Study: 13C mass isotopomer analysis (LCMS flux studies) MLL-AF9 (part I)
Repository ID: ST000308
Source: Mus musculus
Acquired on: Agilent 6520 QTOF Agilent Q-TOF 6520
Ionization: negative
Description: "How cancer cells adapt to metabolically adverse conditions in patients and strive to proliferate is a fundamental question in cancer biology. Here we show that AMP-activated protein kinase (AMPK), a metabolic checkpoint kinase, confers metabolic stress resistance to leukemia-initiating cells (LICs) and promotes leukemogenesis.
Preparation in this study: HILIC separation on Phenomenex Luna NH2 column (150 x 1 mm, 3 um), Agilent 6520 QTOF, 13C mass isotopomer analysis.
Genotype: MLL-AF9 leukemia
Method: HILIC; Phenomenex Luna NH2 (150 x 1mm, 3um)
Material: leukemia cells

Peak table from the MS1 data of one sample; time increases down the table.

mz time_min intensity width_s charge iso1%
289.056 8.82 1.4e3 7 - -
437.265 8.84 3.8e3 16 - -
203.098 8.84 2.2e3 7 - -
171.040 8.84 2.1e3 21 - -
599.251 8.84 1.5e3 13 - -
767.545 8.84 1.5e3 25 - -
582.252 8.84 1.4e3 13 - -
181.040 8.85 1.6e3 9 - -
582.260 8.85 1.4e3 10 - -
677.534 8.85 1.3e3 9 - -
510.316 8.87 2.8e3 15 1 28
313.111 8.87 2.1e3 25 - -
174.086 8.87 1.9e3 23 - -
302.054 8.89 2.1e3 27 - -
844.573 8.89 1.4e3 12 - -
423.089 8.90 1.4e3 56 - -
339.036 8.90 1.4e3 21 - -
544.268 8.90 1.3e3 13 - -
466.124 8.90 1.3e3 8 - -
849.623 8.92 2.4e3 13 - -
235.179 8.92 1.3e3 57 - -
160.061 8.94 2.6e3 35 - -
650.457 8.94 2.0e3 17 - -
794.542 8.95 2.0e3 19 - -
629.277 8.95 1.7e3 43 - -
820.550 8.95 1.3e3 8 - -
728.548 8.97 2.7e3 152 - -
131.081 8.97 1.8e3 25 - -
368.243 8.97 1.5e3 29 - -
522.282 8.99 3.6e3 17 1 32
808.547 8.99 1.5e3 19 - -
129.091 8.99 1.2e3 49 - -
538.312 9.00 1.9e3 18 - -
523.110 9.00 1.5e3 37 - -
466.145 9.00 1.4e3 22 - -
347.093 9.00 1.3e3 15 - -
823.561 9.00 1.3e3 21 - -
790.564 9.00 1.3e3 90 - -
515.277 9.02 1.4e3 32 - -
271.153 9.02 1.3e3 28 - -
